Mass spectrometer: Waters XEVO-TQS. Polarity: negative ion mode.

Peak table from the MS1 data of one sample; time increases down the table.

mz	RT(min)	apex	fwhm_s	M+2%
254.816	5.88	6.7e5	14	-
170.202	5.91	1.3e6	16	-
94.612	5.91	8.5e5	57	-
156.761	5.95	1.4e6	20	-
160.153	5.95	9.5e5	29	-
136.215	5.95	6.6e5	18	-
202.716	5.98	8.0e5	20	-
254.880	6.02	1.3e6	22	-
260.897	6.02	1.2e6	22	-
61.905	6.05	1.4e6	51	-
218.974	6.05	1.3e6	27	-
283.299	6.05	7.9e5	20	-
194.716	6.08	1.3e6	33	-
156.889	6.08	1.2e6	67	-
61.585	6.08	1.2e6	49	-
96.340	6.08	1.2e6	35	-
377.130	6.08	1.1e6	16	-
94.548	6.08	1.1e6	27	-
171.930	6.08	9.4e5	12	-
259.425	6.08	9.2e5	31	-
61.521	6.08	8.2e5	18	-
92.435	6.12	1.2e6	20	-
219.102	6.12	1.2e6	16	-
170.138	6.12	1.1e6	18	-
60.177	6.12	9.4e5	14	-
256.032	6.12	8.4e5	20	-
218.590	6.12	6.5e5	16	-
93.075	6.15	1.4e6	29	-
255.072	6.15	1.4e6	27	-
257.121	6.15	1.3e6	16	-
165.017	6.15	1.0e6	12	-
150.744	6.15	1.0e6	16	-
377.194	6.15	6.9e5	29	-
161.113	6.19	9.3e5	35	-
261.985	6.22	1.3e6	31	-
171.034	6.22	1.1e6	14	-
92.563	6.22	1.1e6	41	-
176.538	6.22	9.6e5	39	-
94.420	6.22	8.8e5	24	-
157.209	6.22	7.3e5	18	-
160.217	6.25	1.4e6	8	-
202.908	6.25	1.1e6	29	-
212.957	6.25	1.0e6	20	-
156.761	6.29	1.4e6	37	-
212.765	6.29	1.1e6	37	-
262.177	6.29	1.1e6	14	-
144.344	6.29	1.1e6	29	-
174.746	6.29	8.3e5	20	-
217.437	6.32	1.4e6	14	-
61.969	6.32	1.4e6	12	-
261.025	6.32	1.2e6	41	-
202.396	6.32	1.0e6	41	-
94.676	6.32	9.6e5	49	-
156.953	6.32	9.5e5	24	-
78.354	6.32	9.1e5	39	-
196.124	6.32	8.5e5	10	-
282.787	6.36	1.3e6	12	-
59.345	6.36	1.1e6	16	-
202.076	6.36	9.7e5	16	-
162.201	6.39	1.4e6	37	-
260.513	6.39	1.0e6	22	-
154.584	6.42	1.4e6	14	-
60.049	6.42	1.2e6	14	-
59.985	6.42	1.1e6	14	-
165.081	6.46	9.3e5	20	-
78.418	6.49	1.4e6	14	-
217.373	6.49	1.4e6	18	-
195.100	6.49	1.2e6	8	-
202.140	6.49	1.1e6	24	-
202.652	6.49	8.8e5	37	-
98.516	6.49	8.8e5	16	-
219.550	6.49	8.1e5	14	-
201.884	6.53	1.3e6	65	-
62.097	6.53	1.2e6	22	-
92.371	6.53	1.0e6	41	-
148.632	6.53	9.4e5	27	-
61.649	6.56	1.4e6	20	-
94.740	6.56	1.2e6	53	-
146.328	6.56	1.2e6	65	-
176.602	6.56	1.1e6	24	-
61.585	6.56	9.9e5	18	-
156.633	6.56	8.9e5	22	-
203.100	6.59	1.2e6	14	-
283.171	6.59	1.0e6	16	-
60.113	6.59	8.7e5	31	-
376.426	6.63	9.9e5	20	-
136.279	6.66	1.2e6	29	-
282.659	6.70	1.4e6	37	-
61.969	6.70	1.3e6	29	-
376.554	6.73	1.4e6	18	-
194.844	6.73	1.1e6	16	-
156.377	6.73	8.0e5	22	-
96.340	6.76	1.4e6	37	-
170.458	6.76	1.4e6	29	-
172.634	6.76	1.1e6	16	-
254.752	6.80	1.2e6	18	-
168.089	6.80	1.1e6	20	-
156.569	6.80	1.0e6	12	-
202.204	6.80	9.2e5	16	-
319.078	6.83	1.3e6	18	-
92.307	6.83	9.5e5	14	-
130.710	6.83	8.8e5	18	-
218.974	6.87	1.4e6	29	-
197.084	6.87	1.3e6	14	-
376.362	6.87	1.0e6	16	-
261.729	6.90	1.4e6	45	-
202.716	6.90	1.1e6	24	-
201.436	6.90	9.3e5	16	-
95.060	6.90	9.0e5	22	-
376.810	6.93	1.4e6	29	-
156.441	6.93	1.4e6	10	-
94.612	6.93	1.2e6	20	-
259.489	6.93	1.1e6	29	-
202.908	6.93	1.1e6	14	-
194.524	6.93	1.1e6	20	-
283.043	6.97	1.4e6	92	-
282.979	6.97	1.4e6	20	-
128.790	6.97	8.3e5	18	-
377.194	7.00	1.4e6	41	-
318.565	7.04	1.5e6	29	-
58.321	7.04	1.3e6	39	-
157.081	7.04	1.2e6	20	-
261.473	7.04	1.2e6	29	-
141.335	7.04	1.0e6	24	-
92.371	7.07	1.3e6	45	-
177.114	7.07	1.0e6	12	-
318.438	7.10	1.2e6	16	-
219.486	7.10	1.1e6	27	-
170.330	7.10	8.4e5	29	-
135.191	7.10	7.9e5	31	-
260.577	7.14	1.4e6	55	-
260.385	7.14	1.4e6	14	-
202.076	7.14	1.4e6	10	-
283.299	7.14	1.3e6	18	-
61.585	7.14	1.0e6	29	-
176.986	7.14	1.0e6	24	-
259.169	7.14	9.7e5	12	-
202.844	7.17	1.3e6	39	-
98.708	7.17	1.3e6	14	-
174.618	7.17	9.1e5	14	-
92.947	7.21	1.4e6	27	-
293.091	7.21	1.2e6	18	-
176.666	7.21	1.2e6	20	-
257.121	7.21	1.1e6	31	-
218.974	7.21	1.1e6	12	-
212.765	7.21	1.0e6	22	-
217.437	7.24	1.4e6	20	-
256.096	7.24	1.1e6	29	-
259.681	7.27	1.4e6	12	-
261.153	7.27	1.3e6	12	-
219.230	7.27	1.3e6	20	-
260.449	7.27	9.8e5	16	-
259.617	7.31	1.2e6	22	-
167.193	7.31	1.1e6	20	-
377.130	7.31	9.5e5	20	-
203.100	7.34	1.4e6	18	-
183.003	7.34	1.2e6	18	-
255.008	7.34	1.1e6	12	-
59.601	7.34	8.2e5	22	-
94.356	7.34	8.0e5	10	-
262.241	7.38	1.3e6	20	-
194.780	7.38	9.9e5	20	-
94.548	7.41	1.4e6	94	-
200.092	7.41	1.3e6	39	-
282.723	7.41	1.2e6	18	-
62.161	7.41	9.0e5	33	-
136.343	7.44	1.3e6	92	-
176.474	7.44	1.3e6	10	-
165.081	7.44	1.0e6	10	-
206.749	7.44	1.0e6	18	-
292.835	7.48	1.2e6	33	-
283.235	7.48	1.2e6	12	-
254.752	7.48	9.0e5	24	-
212.893	7.51	1.4e6	33	-
212.509	7.51	1.3e6	27	-
144.280	7.51	1.0e6	24	-
206.813	7.55	1.4e6	16	-
148.888	7.55	1.1e6	14	-
155.928	7.58	1.3e6	16	-
59.345	7.58	9.6e5	45	-
212.957	7.61	1.4e6	27	-
156.889	7.61	1.3e6	22	-
282.659	7.65	1.3e6	33	-
147.032	7.65	1.3e6	33	-
260.321	7.72	1.3e6	22	-
259.425	7.72	1.2e6	14	-
258.081	7.72	1.1e6	31	-
201.500	7.72	1.0e6	35	-
61.905	7.72	1.0e6	12	-
202.908	7.75	1.2e6	14	-
254.624	7.75	8.0e5	18	-
137.175	7.75	7.9e5	14	-
144.280	7.78	1.3e6	10	-
212.765	7.78	1.2e6	16	-
194.524	7.78	1.2e6	18	-
171.482	7.78	1.1e6	10	-
94.612	7.78	9.1e5	39	-
293.284	7.82	1.1e6	20	-
79.122	7.85	1.1e6	16	-
136.279	7.92	1.4e6	16	-
62.033	7.92	1.3e6	27	-
202.652	7.92	9.3e5	12	-
259.169	7.95	9.5e5	14	-
254.752	8.02	1.1e6	14	-
170.138	8.02	1.0e6	27	-
283.235	8.06	1.4e6	22	-
206.493	8.06	1.4e6	20	-
293.155	8.06	1.4e6	20	-
254.944	8.06	1.4e6	22	-
292.643	8.06	1.3e6	20	-
259.425	8.06	1.3e6	20	-
61.905	8.06	1.3e6	27	-
61.841	8.06	1.3e6	29	-
352.616	8.06	1.3e6	24	-
362.857	8.06	1.3e6	20	-
193.243	8.06	1.2e6	24	-
165.081	8.06	1.2e6	10	-
171.610	8.09	1.4e6	18	-
377.194	8.09	1.4e6	31	-
78.610	8.09	1.2e6	20	-
202.524	8.09	8.8e5	22	-
256.096	8.09	8.6e5	16	-
254.816	8.16	1.4e6	18	-
164.249	8.16	1.2e6	18	-
176.410	8.16	1.2e6	22	-
79.058	8.16	1.1e6	29	-
95.060	8.19	1.1e6	24	-
93.139	8.19	8.1e5	16	-
163.097	8.26	1.4e6	24	-
136.343	8.26	1.3e6	29	-
128.918	8.26	1.3e6	12	-
288.547	8.26	1.1e6	16	-
254.688	8.29	1.3e6	31	-
259.489	8.29	1.3e6	12	-
141.335	8.29	1.2e6	33	-
206.557	8.36	1.3e6	37	-
218.654	8.39	1.4e6	10	-
98.452	8.43	1.4e6	12	-
168.281	8.43	1.2e6	33	-
292.835	8.43	1.1e6	20	-
362.665	8.46	1.3e6	16	-
192.283	8.46	1.3e6	14	-
194.908	8.46	1.2e6	14	-
378.474	8.46	9.9e5	20	-
282.915	8.50	1.3e6	16	-
318.245	8.50	1.1e6	18	-
338.663	8.50	9.8e5	20	-
338.727	8.53	1.3e6	14	-
201.692	8.53	1.2e6	16	-
170.394	8.53	1.2e6	20	-
584.699	8.53	1.0e6	16	-
147.096	8.56	9.3e5	20	-
94.740	8.60	1.4e6	29	-
94.612	8.60	1.4e6	29	-
167.961	8.60	1.3e6	8	-
363.113	8.60	1.0e6	22	-
157.337	8.60	1.0e6	18	-
136.279	8.63	1.4e6	20	-
362.537	8.63	1.3e6	16	-
298.980	8.63	1.3e6	12	-
362.857	8.63	1.1e6	16	-
262.753	8.63	1.1e6	20	-
94.548	8.67	1.4e6	14	-
78.994	8.67	1.2e6	27	-
218.077	8.67	1.0e6	16	-
212.445	8.70	1.1e6	20	-
94.932	8.77	1.3e6	35	-
258.081	8.77	1.1e6	14	-
94.420	8.80	1.4e6	22	-
92.371	8.80	1.3e6	49	-
218.461	8.84	1.4e6	18	-
289.699	8.84	1.2e6	57	-
362.345	8.84	1.2e6	22	-
584.699	8.84	1.1e6	24	-
292.963	8.87	1.3e6	29	-
212.829	8.90	1.2e6	12	-
340.711	8.90	1.1e6	24	-
196.124	8.90	1.0e6	24	-
61.649	8.94	1.4e6	29	-
341.031	8.94	1.3e6	14	-
259.553	8.94	1.3e6	18	-
282.659	8.97	1.4e6	16	-
308.709	8.97	1.4e6	14	-
59.857	8.97	1.0e6	10	-
362.857	9.01	1.2e6	16	-
298.020	9.01	1.1e6	14	-
283.363	9.01	9.9e5	12	-
219.294	9.04	1.4e6	59	-
585.083	9.04	1.3e6	14	-
160.217	9.04	1.1e6	20	-
340.903	9.07	9.0e5	14	-
95.060	9.11	1.3e6	18	-
314.981	9.11	1.1e6	10	-
164.505	9.11	1.1e6	16	-
94.740	9.14	1.4e6	14	-
202.140	9.14	1.4e6	10	-
338.791	9.14	1.4e6	29	-
94.612	9.14	1.2e6	20	-
314.597	9.14	9.9e5	14	-
176.474	9.18	1.1e6	18	-
94.868	9.21	1.3e6	35	-
194.524	9.21	1.3e6	14	-
283.427	9.21	1.3e6	14	-
212.637	9.21	9.2e5	14	-
586.107	9.21	8.9e5	12	-
161.049	9.24	9.6e5	12	-
94.420	9.28	1.2e6	20	-
262.369	9.31	1.4e6	16	-
376.426	9.31	1.3e6	18	-
289.507	9.35	1.5e6	29	-
133.143	9.38	1.4e6	33	-
201.436	9.38	1.1e6	14	-
289.571	9.41	1.2e6	12	-
352.744	9.41	1.1e6	16	-
376.362	9.45	1.4e6	12	-
338.663	9.45	1.2e6	10	-
202.780	9.48	1.5e6	18	-
78.994	9.48	1.2e6	14	-
206.493	9.52	1.3e6	10	-
213.085	9.52	1.1e6	24	-
290.211	9.52	9.3e5	14	-
262.497	9.58	1.3e6	10	-
202.524	9.58	1.3e6	29	-
59.985	9.58	1.3e6	22	-
202.908	9.62	1.5e6	18	-
202.204	9.62	9.6e5	14	-
171.802	9.65	1.4e6	35	-
59.793	9.65	1.0e6	18	-
262.881	9.69	1.4e6	20	-
212.765	9.69	1.1e6	27	-
94.420	9.72	1.1e6	8	-
268.833	9.72	1.0e6	22	-
131.030	9.75	1.2e6	12	-
298.852	9.79	1.2e6	22	-
171.930	9.86	1.2e6	12	-
